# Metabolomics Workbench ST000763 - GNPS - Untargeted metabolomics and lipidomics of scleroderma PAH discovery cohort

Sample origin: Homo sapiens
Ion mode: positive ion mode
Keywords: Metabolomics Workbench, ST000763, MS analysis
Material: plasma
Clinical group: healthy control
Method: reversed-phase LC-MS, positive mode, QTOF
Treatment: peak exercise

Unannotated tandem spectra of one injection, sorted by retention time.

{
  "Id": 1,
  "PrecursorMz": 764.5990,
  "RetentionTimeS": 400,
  "peak_list": {"184.074": 11, "185.077": 6, "186.078": 5, "187.082": 1, "579.533": 15, "762.586": 1, "764.594": 100}
}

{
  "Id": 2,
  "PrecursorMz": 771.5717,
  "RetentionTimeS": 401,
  "peak_list": {"184.074": 100, "185.077": 15, "599.502": 5, "723.489": 7, "760.583": 49}
}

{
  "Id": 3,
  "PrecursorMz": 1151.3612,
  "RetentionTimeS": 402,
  "peak_list": {"184.072": 5, "723.491": 9, "758.567": 4, "760.585": 81, "761.587": 5, "782.563": 100, "783.569": 6, "1151.361": 62}
}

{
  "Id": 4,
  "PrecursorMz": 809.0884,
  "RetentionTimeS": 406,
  "peak_list": {"184.073": 100, "603.529": 9, "625.515": 36, "626.520": 14, "749.503": 28, "750.520": 12, "786.602": 18, "788.602": 12, "789.601": 8, "809.080": 11}
}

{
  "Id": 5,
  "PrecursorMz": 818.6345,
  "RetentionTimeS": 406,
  "peak_list": {"184.074": 79, "578.527": 3, "677.550": 4, "760.585": 100, "810.597": 62}
}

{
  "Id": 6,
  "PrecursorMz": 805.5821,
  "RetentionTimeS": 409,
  "peak_list": {"184.073": 4, "502.326": 11, "506.358": 11, "603.536": 5, "663.432": 5, "664.268": 2, "665.455": 3, "765.468": 2, "786.597": 8, "805.573": 100}
}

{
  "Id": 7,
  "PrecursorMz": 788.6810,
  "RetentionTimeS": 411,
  "peak_list": {"125.001": 8, "184.074": 100, "185.076": 56, "186.078": 31, "786.087": 11}
}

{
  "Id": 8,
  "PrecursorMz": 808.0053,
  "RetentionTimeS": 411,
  "peak_list": {"184.074": 66, "185.076": 9, "603.546": 3, "625.511": 21, "749.506": 21, "786.594": 76, "787.599": 100, "788.605": 40}
}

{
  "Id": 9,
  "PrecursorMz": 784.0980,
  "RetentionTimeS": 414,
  "peak_list": {"184.073": 100, "185.075": 6}
}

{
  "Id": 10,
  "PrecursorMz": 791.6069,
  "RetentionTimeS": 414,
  "peak_list": {"184.074": 9, "185.076": 4, "186.080": 5, "606.553": 14, "628.533": 2, "650.519": 17, "748.493": 11, "774.600": 2, "787.601": 3, "791.609": 100}
}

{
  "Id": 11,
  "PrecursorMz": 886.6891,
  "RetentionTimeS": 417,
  "peak_list": {"184.074": 15, "786.599": 51, "787.603": 100, "826.548": 8, "842.559": 5}
}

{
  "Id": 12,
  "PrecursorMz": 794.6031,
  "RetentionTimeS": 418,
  "peak_list": {"184.073": 15, "653.549": 49, "794.594": 100}
}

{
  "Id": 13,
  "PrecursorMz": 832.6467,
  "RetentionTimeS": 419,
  "peak_list": {"184.074": 15, "604.538": 4, "649.517": 24, "745.578": 9, "773.506": 28, "774.600": 100}
}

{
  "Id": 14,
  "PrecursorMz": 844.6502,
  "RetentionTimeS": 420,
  "peak_list": {"184.074": 13, "786.600": 100, "844.639": 36}
}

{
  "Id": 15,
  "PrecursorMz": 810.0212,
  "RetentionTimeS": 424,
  "peak_list": {"184.073": 100, "185.074": 5, "579.552": 3, "626.514": 22, "627.539": 4, "750.487": 12, "750.519": 10, "750.551": 5, "791.640": 6, "808.011": 3}
}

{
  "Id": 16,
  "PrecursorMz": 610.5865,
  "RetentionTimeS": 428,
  "peak_list": {"59.063": 15, "311.257": 8, "312.259": 6, "337.276": 5, "339.280": 6, "534.519": 7, "575.476": 8, "575.500": 25, "593.489": 5, "610.587": 100}
}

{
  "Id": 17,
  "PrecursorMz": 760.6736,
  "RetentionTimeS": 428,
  "peak_list": {"125.000": 4, "184.073": 100, "185.076": 35, "742.630": 13, "758.202": 6}
}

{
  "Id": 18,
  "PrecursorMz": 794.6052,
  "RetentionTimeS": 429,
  "peak_list": {"184.073": 19, "526.328": 1, "653.549": 17, "735.529": 1, "792.063": 1, "794.600": 100}
}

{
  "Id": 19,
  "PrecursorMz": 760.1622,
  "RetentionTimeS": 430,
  "peak_list": {"184.074": 100, "185.077": 4}
}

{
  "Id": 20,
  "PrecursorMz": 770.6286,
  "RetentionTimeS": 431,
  "peak_list": {"184.074": 100, "502.330": 5, "629.551": 49}
}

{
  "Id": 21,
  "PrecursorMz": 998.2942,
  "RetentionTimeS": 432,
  "peak_list": {"266.994": 5, "281.051": 7, "341.021": 7, "355.069": 20, "371.103": 21, "429.094": 15, "445.124": 13, "503.106": 8, "963.235": 5, "998.289": 100}
}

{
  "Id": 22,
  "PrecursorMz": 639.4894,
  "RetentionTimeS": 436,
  "peak_list": {"223.056": 1, "312.302": 2, "359.246": 1, "510.181": 4, "565.242": 1, "566.236": 5, "621.307": 2, "622.317": 41, "622.363": 1, "639.498": 100}
}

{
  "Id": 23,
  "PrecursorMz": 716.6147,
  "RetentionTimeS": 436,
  "peak_list": {"100.113": 21, "321.212": 15, "339.291": 42, "378.279": 23, "413.783": 7, "414.292": 10, "506.361": 14, "506.376": 7, "575.534": 23, "716.614": 100}
}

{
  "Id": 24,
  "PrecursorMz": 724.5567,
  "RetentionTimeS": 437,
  "peak_list": {"336.193": 3, "361.281": 11, "364.257": 6, "579.522": 5, "580.552": 5, "581.537": 52, "582.546": 24, "583.544": 100, "724.558": 98}
}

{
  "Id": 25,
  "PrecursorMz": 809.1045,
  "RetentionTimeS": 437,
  "peak_list": {"184.075": 78, "624.575": 16, "625.575": 72, "627.527": 23, "721.560": 18, "748.545": 20, "749.563": 82, "750.563": 16, "788.627": 26, "809.094": 100}
}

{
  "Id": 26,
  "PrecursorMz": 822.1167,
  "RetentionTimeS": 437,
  "peak_list": {"184.074": 100, "627.540": 6, "650.581": 10, "751.522": 17, "763.607": 41, "774.583": 17, "788.610": 8, "788.633": 14, "810.597": 61, "822.121": 33}
}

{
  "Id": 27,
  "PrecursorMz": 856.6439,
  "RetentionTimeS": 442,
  "peak_list": {"184.073": 11, "673.518": 1, "739.627": 1, "757.629": 1, "796.633": 1, "797.505": 1, "797.618": 1, "798.632": 13, "856.640": 100}
}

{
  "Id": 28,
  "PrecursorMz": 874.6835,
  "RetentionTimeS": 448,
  "peak_list": {"184.073": 69, "787.600": 5, "815.630": 13, "816.633": 100}
}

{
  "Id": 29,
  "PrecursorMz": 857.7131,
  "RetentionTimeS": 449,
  "peak_list": {"184.073": 17, "799.657": 100, "857.704": 23}
}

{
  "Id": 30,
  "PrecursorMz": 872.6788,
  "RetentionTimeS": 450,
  "peak_list": {"184.074": 12, "814.632": 100}
}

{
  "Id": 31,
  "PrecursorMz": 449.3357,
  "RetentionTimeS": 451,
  "peak_list": {"59.064": 27, "222.022": 5, "262.253": 6, "350.336": 6, "410.303": 16, "419.312": 100, "419.822": 7, "449.338": 53}
}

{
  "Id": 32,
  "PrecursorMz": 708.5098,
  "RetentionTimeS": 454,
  "peak_list": {"439.203": 4, "495.265": 18, "551.325": 24, "607.390": 37, "663.452": 74, "708.509": 100}
}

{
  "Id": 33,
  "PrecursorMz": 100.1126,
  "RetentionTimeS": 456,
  "peak_list": {"53.042": 5, "55.058": 100, "83.088": 77, "100.115": 66}
}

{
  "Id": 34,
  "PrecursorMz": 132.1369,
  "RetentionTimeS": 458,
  "peak_list": {"58.068": 7, "62.931": 2, "72.082": 6, "86.099": 67, "90.094": 3, "100.117": 5, "114.125": 5, "115.084": 11, "132.141": 100}
}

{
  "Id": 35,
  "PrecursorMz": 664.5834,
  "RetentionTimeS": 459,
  "peak_list": {"495.260": 19, "496.278": 35, "552.319": 15, "552.339": 19, "565.563": 45, "608.397": 62, "629.532": 41, "646.606": 15, "646.622": 32, "664.586": 100}
}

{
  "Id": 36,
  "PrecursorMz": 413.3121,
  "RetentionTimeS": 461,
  "peak_list": {"86.098": 1, "162.948": 15, "189.014": 2, "222.021": 7, "264.272": 12, "320.194": 1, "348.364": 2, "404.279": 2, "404.302": 25, "413.311": 100}
}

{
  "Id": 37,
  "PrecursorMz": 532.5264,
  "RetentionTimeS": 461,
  "peak_list": {"89.063": 9, "115.023": 4, "133.081": 6, "143.018": 23, "151.096": 39, "319.286": 4, "329.216": 33, "333.304": 6, "515.414": 86, "532.525": 100}
}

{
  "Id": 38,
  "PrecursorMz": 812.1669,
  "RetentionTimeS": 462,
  "peak_list": {"184.073": 69, "750.580": 22, "751.584": 21, "752.578": 19, "776.589": 26, "787.665": 66, "788.669": 64, "809.648": 100, "810.651": 92, "812.158": 72}
}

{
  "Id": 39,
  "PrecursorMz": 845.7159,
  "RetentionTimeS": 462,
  "peak_list": {"184.074": 16, "787.667": 100, "845.719": 21}
}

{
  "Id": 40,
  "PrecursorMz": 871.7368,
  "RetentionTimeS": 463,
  "peak_list": {"184.074": 14, "813.683": 100, "871.733": 15}
}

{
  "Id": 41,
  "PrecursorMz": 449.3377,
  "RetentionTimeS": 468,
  "peak_list": {"59.064": 64, "84.081": 10, "350.352": 15, "419.337": 16, "419.814": 11, "428.815": 11, "449.339": 100}
}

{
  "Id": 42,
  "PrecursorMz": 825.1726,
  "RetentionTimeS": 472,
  "peak_list": {"184.074": 94, "652.599": 22, "653.604": 12, "765.585": 23, "776.588": 25, "777.594": 22, "813.684": 92, "814.685": 90, "819.638": 10, "825.167": 100}
}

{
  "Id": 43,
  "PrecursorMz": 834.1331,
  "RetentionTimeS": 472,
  "peak_list": {"184.075": 66, "361.264": 19, "473.361": 23, "620.634": 18, "630.626": 25, "632.621": 47, "644.636": 14, "650.647": 18, "776.594": 25, "804.615": 100}
}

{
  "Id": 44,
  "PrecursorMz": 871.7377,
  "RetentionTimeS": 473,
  "peak_list": {"184.073": 17, "813.683": 100, "871.727": 19}
}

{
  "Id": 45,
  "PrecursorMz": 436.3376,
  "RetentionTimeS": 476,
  "peak_list": {"113.134": 12, "149.022": 94, "167.037": 12, "222.119": 10, "261.138": 15, "279.172": 19, "353.213": 13, "353.232": 13, "391.285": 96, "436.342": 100}
}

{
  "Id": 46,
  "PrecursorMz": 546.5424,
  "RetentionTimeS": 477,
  "peak_list": {"89.062": 10, "133.089": 1, "151.096": 38, "333.303": 9, "347.321": 5, "494.316": 4, "529.358": 4, "546.546": 100}
}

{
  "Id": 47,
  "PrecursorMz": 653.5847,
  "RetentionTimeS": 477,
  "peak_list": {"59.064": 100, "337.269": 21, "354.263": 12, "355.321": 25, "356.293": 22, "492.419": 15, "548.486": 15, "594.582": 8, "618.553": 8, "636.631": 12}
}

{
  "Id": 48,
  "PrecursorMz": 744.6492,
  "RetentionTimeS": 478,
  "peak_list": {"100.113": 25, "184.073": 100, "339.290": 22, "603.534": 65, "603.570": 10, "643.544": 30, "709.584": 14, "726.536": 9, "727.550": 7, "744.641": 83}
}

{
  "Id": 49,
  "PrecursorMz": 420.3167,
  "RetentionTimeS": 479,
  "peak_list": {"162.947": 11, "222.024": 5, "264.270": 11, "284.974": 5, "297.006": 6, "313.006": 12, "325.040": 10, "385.337": 5, "411.313": 23, "420.320": 100}
}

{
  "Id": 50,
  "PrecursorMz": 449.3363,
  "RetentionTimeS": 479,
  "peak_list": {"59.063": 62, "100.111": 5, "264.147": 3, "308.174": 5, "350.270": 4, "350.357": 9, "419.306": 4, "419.801": 6, "449.337": 100}
}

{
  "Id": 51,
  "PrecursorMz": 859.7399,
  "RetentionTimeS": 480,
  "peak_list": {"184.073": 17, "801.680": 100}
}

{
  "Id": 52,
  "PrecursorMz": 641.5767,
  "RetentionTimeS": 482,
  "peak_list": {"339.288": 11, "340.294": 26, "341.297": 32, "342.300": 17, "604.538": 5, "605.545": 4, "606.545": 100, "624.556": 8, "641.583": 58}
}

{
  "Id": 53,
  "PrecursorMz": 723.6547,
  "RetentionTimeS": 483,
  "peak_list": {"100.114": 16, "101.115": 6, "580.538": 2, "582.547": 4, "603.576": 5, "605.599": 2, "606.606": 3, "608.568": 11, "663.453": 8, "723.655": 100}
}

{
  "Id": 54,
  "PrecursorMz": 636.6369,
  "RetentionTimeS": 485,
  "peak_list": {"59.063": 7, "264.267": 34, "337.275": 9, "339.287": 12, "537.534": 18, "600.612": 12, "601.515": 27, "618.617": 100, "619.540": 8, "636.636": 91}
}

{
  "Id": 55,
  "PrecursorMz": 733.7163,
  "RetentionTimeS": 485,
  "peak_list": {"88.113": 21, "184.072": 9, "262.254": 6, "313.272": 8, "314.277": 10, "421.322": 7, "616.611": 13, "628.600": 49, "646.615": 18, "733.714": 100}
}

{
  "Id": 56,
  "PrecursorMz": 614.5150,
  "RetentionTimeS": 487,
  "peak_list": {"100.113": 26, "281.015": 3, "314.283": 2, "315.285": 2, "549.316": 3, "563.347": 7, "579.386": 2, "579.533": 6, "597.360": 4, "614.515": 100}
}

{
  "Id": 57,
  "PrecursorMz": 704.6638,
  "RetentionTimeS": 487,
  "peak_list": {"59.063": 8, "59.074": 1, "100.112": 1, "184.073": 12, "185.075": 3, "369.345": 1, "605.596": 3, "628.600": 3, "704.661": 100}
}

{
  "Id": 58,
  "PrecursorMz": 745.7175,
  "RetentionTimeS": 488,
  "peak_list": {"184.071": 4, "262.251": 9, "264.267": 7, "598.588": 6, "604.531": 3, "610.587": 10, "628.599": 100, "646.612": 27, "745.717": 31}
}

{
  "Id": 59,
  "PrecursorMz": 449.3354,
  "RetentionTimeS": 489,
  "peak_list": {"59.063": 55, "247.235": 2, "350.339": 6, "366.220": 2, "389.021": 3, "410.334": 10, "419.337": 18, "449.339": 100}
}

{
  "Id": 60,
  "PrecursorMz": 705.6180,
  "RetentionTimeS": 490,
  "peak_list": {"59.062": 12, "100.114": 21, "184.062": 28, "184.076": 100}
}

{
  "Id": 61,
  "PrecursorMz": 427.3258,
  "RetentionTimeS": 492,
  "peak_list": {"86.098": 2, "162.947": 18, "184.075": 1, "222.021": 2, "264.267": 11, "295.202": 2, "308.211": 2, "406.329": 4, "418.320": 20, "427.328": 100}
}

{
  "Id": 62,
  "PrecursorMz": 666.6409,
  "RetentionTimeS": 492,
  "peak_list": {"264.269": 3, "337.277": 5, "369.344": 11, "607.573": 2, "630.622": 3, "631.528": 4, "631.562": 9, "631.582": 2, "648.632": 32, "666.637": 100}
}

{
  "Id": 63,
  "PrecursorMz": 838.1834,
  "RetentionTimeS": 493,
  "peak_list": {"654.615": 75, "655.619": 15, "778.609": 100, "779.609": 37, "838.183": 26}
}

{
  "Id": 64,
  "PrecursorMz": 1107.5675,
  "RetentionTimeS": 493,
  "peak_list": {"778.609": 15, "779.600": 7, "835.182": 13, "837.675": 100, "838.672": 31, "838.707": 15, "1107.583": 25}
}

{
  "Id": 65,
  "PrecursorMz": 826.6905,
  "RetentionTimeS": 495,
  "peak_list": {"184.073": 29, "654.615": 11, "778.603": 26, "815.698": 100}
}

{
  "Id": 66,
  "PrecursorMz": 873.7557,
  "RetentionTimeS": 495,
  "peak_list": {"184.073": 15, "815.698": 100, "873.751": 17}
}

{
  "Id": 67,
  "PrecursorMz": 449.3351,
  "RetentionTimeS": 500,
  "peak_list": {"59.064": 58, "88.116": 2, "265.131": 3, "350.222": 2, "350.332": 5, "366.186": 6, "410.334": 6, "419.333": 13, "428.834": 3, "449.337": 100}
}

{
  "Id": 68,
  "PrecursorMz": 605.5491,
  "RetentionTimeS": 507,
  "peak_list": {"224.235": 10, "236.236": 100, "237.240": 63, "254.246": 21, "255.249": 16, "264.268": 20, "265.271": 21, "575.595": 11, "587.591": 39, "605.540": 52}
}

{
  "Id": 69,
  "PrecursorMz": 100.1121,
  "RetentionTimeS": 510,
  "peak_list": {"53.043": 4, "55.058": 100, "83.088": 69, "100.115": 63}
}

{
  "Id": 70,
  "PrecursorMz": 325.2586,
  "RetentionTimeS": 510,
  "peak_list": {"88.114": 100, "196.105": 12, "196.142": 15, "208.171": 27, "224.096": 12, "238.158": 25, "242.186": 10, "266.185": 14, "283.182": 31, "308.258": 26}
}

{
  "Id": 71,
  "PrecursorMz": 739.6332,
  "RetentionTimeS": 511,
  "peak_list": {"59.063": 8, "88.118": 4, "282.281": 5, "370.346": 3, "370.358": 3, "622.627": 3, "640.639": 3, "654.627": 13, "691.500": 2, "739.627": 100}
}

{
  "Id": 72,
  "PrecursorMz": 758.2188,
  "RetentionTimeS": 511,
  "peak_list": {"184.073": 4, "207.034": 2, "221.085": 3, "281.052": 14, "341.019": 6, "355.069": 4, "415.040": 4, "429.089": 8, "503.109": 10, "758.219": 100}
}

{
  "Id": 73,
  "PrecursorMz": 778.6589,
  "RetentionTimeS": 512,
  "peak_list": {"221.047": 13, "461.290": 7, "473.332": 27, "491.334": 3, "579.536": 4, "725.615": 10, "743.620": 77, "761.604": 3, "761.635": 6, "778.658": 100}
}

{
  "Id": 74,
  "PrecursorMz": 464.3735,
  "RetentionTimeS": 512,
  "peak_list": {"74.099": 100, "102.128": 10, "343.017": 7, "377.199": 8, "413.825": 8, "425.330": 21, "431.088": 14, "434.337": 38, "447.116": 39, "447.309": 21}
}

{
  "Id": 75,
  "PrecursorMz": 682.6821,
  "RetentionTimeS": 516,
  "peak_list": {"59.063": 12, "264.270": 7, "265.278": 3, "601.605": 4, "609.403": 2, "619.620": 35, "637.632": 10, "665.459": 3, "665.478": 3, "682.681": 100}
}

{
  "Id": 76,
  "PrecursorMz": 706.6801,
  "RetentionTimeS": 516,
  "peak_list": {"59.063": 9, "385.346": 45, "409.337": 6, "411.350": 7, "433.330": 6, "547.479": 12, "573.487": 10, "607.611": 7, "671.570": 16, "706.683": 100}
}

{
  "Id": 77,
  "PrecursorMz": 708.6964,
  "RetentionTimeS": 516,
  "peak_list": {"59.063": 10, "386.345": 6, "387.351": 7, "593.516": 6, "631.530": 2, "645.642": 11, "663.452": 15, "691.474": 3, "691.595": 3, "708.694": 100}
}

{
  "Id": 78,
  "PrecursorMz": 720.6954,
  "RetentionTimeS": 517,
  "peak_list": {"59.064": 8, "88.115": 2, "184.074": 2, "579.535": 28, "601.618": 2, "619.621": 5, "621.628": 4, "621.650": 3, "644.639": 5, "720.697": 100}
}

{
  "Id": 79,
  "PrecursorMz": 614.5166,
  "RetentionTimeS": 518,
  "peak_list": {"100.112": 25, "281.014": 3, "341.307": 1, "549.322": 1, "563.344": 4, "579.378": 3, "579.529": 4, "597.379": 2, "597.464": 3, "614.515": 100}
}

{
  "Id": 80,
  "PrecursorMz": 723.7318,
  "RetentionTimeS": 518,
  "peak_list": {"88.114": 30, "250.253": 2, "264.269": 11, "282.280": 2, "600.607": 5, "606.620": 4, "618.618": 61, "624.628": 19, "636.628": 23, "723.731": 100}
}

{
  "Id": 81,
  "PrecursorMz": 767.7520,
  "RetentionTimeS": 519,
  "peak_list": {"132.139": 17, "308.295": 6, "309.298": 5, "361.273": 3, "632.632": 3, "650.643": 32, "668.653": 100, "767.760": 40}
}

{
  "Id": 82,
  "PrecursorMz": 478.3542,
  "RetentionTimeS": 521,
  "peak_list": {"88.079": 12, "88.114": 100}
}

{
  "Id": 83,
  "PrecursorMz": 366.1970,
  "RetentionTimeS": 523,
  "peak_list": {"88.113": 27, "139.016": 3, "181.061": 6, "201.043": 12, "223.072": 3, "223.113": 9, "279.092": 100, "366.196": 24}
}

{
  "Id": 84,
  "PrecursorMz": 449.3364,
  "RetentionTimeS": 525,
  "peak_list": {"59.063": 53, "350.218": 2, "350.340": 4, "419.317": 2, "449.338": 100}
}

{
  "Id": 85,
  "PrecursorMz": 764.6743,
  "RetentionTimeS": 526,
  "peak_list": {"83.087": 1, "100.113": 14, "102.129": 2, "184.073": 1, "306.280": 1, "579.536": 24, "646.641": 1, "647.644": 2, "665.662": 4, "764.674": 100}
}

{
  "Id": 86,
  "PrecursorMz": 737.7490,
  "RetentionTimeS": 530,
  "peak_list": {"88.113": 38, "264.269": 18, "282.279": 3, "614.622": 7, "620.633": 3, "632.633": 84, "638.645": 7, "650.643": 33, "737.747": 100}
}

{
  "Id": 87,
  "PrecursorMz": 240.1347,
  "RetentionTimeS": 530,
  "peak_list": {"84.082": 5, "85.041": 26, "88.111": 4, "127.046": 5, "127.087": 58, "149.027": 3, "180.977": 13, "195.126": 12, "223.121": 11, "240.137": 100}
}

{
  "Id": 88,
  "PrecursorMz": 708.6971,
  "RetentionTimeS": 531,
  "peak_list": {"59.064": 20, "409.331": 4, "411.345": 3, "435.349": 2, "575.499": 3, "591.624": 2, "608.630": 2, "609.637": 11, "632.629": 8, "708.695": 100}
}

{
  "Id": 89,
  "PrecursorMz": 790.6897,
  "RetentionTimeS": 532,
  "peak_list": {"100.113": 10, "184.074": 7, "185.072": 2, "605.549": 9, "632.629": 4, "672.622": 2, "673.633": 1, "730.567": 3, "754.623": 2, "790.686": 100}
}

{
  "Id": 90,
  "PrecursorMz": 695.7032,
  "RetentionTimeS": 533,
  "peak_list": {"88.113": 7, "264.268": 28, "282.279": 5, "580.535": 94, "608.633": 10, "614.619": 11, "632.633": 100, "650.640": 41, "660.594": 5}
}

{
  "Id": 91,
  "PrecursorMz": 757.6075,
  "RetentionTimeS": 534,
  "peak_list": {"184.074": 13, "282.277": 15, "361.270": 11, "672.624": 100, "695.614": 11, "740.522": 16, "757.600": 63}
}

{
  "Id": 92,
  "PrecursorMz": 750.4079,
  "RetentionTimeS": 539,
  "peak_list": {"709.380": 100, "750.407": 17}
}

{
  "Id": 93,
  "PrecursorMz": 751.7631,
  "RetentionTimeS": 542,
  "peak_list": {"88.113": 21, "264.269": 7, "616.636": 3, "628.638": 3, "634.646": 37, "646.650": 45, "652.660": 88, "664.660": 15, "751.766": 100}
}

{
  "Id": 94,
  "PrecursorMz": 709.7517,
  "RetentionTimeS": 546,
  "peak_list": {"59.065": 18, "88.113": 50, "264.268": 15, "604.647": 21, "622.647": 95, "646.651": 45, "664.651": 21, "674.608": 20, "692.659": 16, "709.755": 100}
}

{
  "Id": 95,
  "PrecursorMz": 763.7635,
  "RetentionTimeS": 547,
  "peak_list": {"184.073": 22, "185.079": 4, "264.269": 16, "310.312": 3, "628.633": 7, "646.648": 100, "664.663": 41, "681.625": 5, "746.576": 3, "763.768": 34}
}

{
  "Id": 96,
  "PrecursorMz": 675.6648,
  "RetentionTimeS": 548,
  "peak_list": {"360.352": 38, "640.627": 100, "658.637": 3, "675.664": 15}
}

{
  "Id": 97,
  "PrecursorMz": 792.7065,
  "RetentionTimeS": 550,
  "peak_list": {"83.087": 1, "100.113": 14, "184.073": 1, "337.236": 1, "607.565": 1, "696.577": 3, "732.558": 4, "756.540": 1, "756.604": 3, "792.705": 100}
}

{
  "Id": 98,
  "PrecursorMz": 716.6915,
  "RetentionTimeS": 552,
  "peak_list": {"59.063": 27, "716.692": 100}
}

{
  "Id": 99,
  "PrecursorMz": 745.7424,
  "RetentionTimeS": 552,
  "peak_list": {"88.077": 100, "88.113": 69}
}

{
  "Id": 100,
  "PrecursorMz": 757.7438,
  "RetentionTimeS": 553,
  "peak_list": {"83.087": 5, "100.113": 69, "337.243": 2, "697.590": 7, "757.742": 100}
}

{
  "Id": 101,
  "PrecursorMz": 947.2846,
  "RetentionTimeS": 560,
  "peak_list": {"59.064": 5, "100.115": 1, "887.490": 1, "887.536": 1, "944.256": 1, "947.288": 100}
}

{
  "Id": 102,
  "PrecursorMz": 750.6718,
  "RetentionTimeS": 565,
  "peak_list": {"88.113": 61, "451.378": 35, "453.393": 23, "477.393": 38, "479.405": 16, "493.425": 31, "505.425": 16, "549.487": 100, "575.503": 14, "651.682": 26}
}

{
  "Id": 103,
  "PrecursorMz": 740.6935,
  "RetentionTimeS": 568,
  "peak_list": {"439.377": 40, "440.381": 100, "441.383": 84, "465.397": 38, "466.397": 95, "467.398": 98, "495.432": 37, "551.493": 52, "578.519": 44, "579.525": 81}
}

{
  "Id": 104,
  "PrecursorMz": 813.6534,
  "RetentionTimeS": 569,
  "peak_list": {"184.073": 100, "185.077": 4, "628.558": 3, "795.672": 8}
}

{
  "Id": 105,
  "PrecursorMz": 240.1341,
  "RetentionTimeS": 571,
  "peak_list": {"84.084": 7, "85.042": 42, "88.113": 4, "127.087": 70, "157.979": 8, "179.989": 4, "180.979": 13, "198.091": 6, "198.134": 8, "240.135": 100}
}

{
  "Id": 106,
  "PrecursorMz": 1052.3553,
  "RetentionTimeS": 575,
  "peak_list": {"88.079": 13, "88.114": 21, "1052.368": 100}
}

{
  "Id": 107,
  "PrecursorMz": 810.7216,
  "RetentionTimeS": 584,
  "peak_list": {"88.077": 27, "88.113": 100, "184.074": 67, "523.474": 27, "551.506": 46, "579.527": 8, "579.552": 6, "751.521": 8, "751.577": 7, "793.696": 4}
}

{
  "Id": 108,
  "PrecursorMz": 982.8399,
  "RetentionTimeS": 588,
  "peak_list": {"88.113": 6, "897.692": 18, "899.708": 5, "900.713": 100, "924.714": 15, "965.729": 11}
}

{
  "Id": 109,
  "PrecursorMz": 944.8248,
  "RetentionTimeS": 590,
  "peak_list": {"293.226": 3, "311.236": 5, "337.272": 7, "597.487": 16, "599.502": 100, "623.502": 14, "625.516": 5, "647.502": 52, "649.517": 7, "927.741": 30}
}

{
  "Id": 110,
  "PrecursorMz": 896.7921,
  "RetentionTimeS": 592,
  "peak_list": {"574.491": 45, "575.493": 46, "597.481": 32, "598.491": 36, "599.496": 67, "600.507": 41, "601.511": 55, "602.521": 19, "603.525": 24, "879.735": 100}
}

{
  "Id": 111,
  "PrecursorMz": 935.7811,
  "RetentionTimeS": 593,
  "peak_list": {"59.063": 5, "849.769": 1, "850.697": 24, "918.759": 1, "935.779": 100}
}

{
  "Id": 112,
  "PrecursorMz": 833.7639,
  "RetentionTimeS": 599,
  "peak_list": {"534.458": 31, "535.472": 54, "536.476": 100, "548.477": 29, "560.474": 28, "562.492": 51, "574.492": 60, "588.504": 38, "602.523": 26, "816.713": 31}
}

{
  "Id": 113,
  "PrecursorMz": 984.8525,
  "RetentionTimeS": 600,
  "peak_list": {"88.113": 3, "899.704": 5, "902.727": 100, "925.714": 3, "926.731": 11, "984.847": 74}
}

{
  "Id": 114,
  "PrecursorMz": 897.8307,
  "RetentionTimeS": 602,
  "peak_list": {"576.507": 13, "597.487": 41, "598.491": 67, "599.503": 52, "600.505": 80, "601.519": 53, "602.521": 79, "624.507": 13, "862.736": 15, "880.745": 100}
}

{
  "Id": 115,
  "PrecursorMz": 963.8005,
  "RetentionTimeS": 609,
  "peak_list": {"59.063": 4, "878.728": 23, "928.743": 1, "946.842": 1, "946.890": 1, "963.812": 100}
}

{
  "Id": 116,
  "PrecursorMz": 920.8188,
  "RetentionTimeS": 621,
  "peak_list": {"88.114": 7, "613.890": 30, "614.894": 77, "615.898": 100, "616.900": 11}
}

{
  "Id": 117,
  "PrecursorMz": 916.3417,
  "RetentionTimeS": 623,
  "peak_list": {"610.874": 11, "611.879": 79, "612.885": 73, "613.892": 35, "614.895": 4, "916.338": 100}
}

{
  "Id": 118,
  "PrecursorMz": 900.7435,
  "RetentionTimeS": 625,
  "peak_list": {"263.237": 9, "575.502": 13, "577.517": 36, "599.501": 56, "601.516": 100, "603.531": 96, "605.545": 18, "627.532": 42, "865.764": 14, "883.771": 80}
}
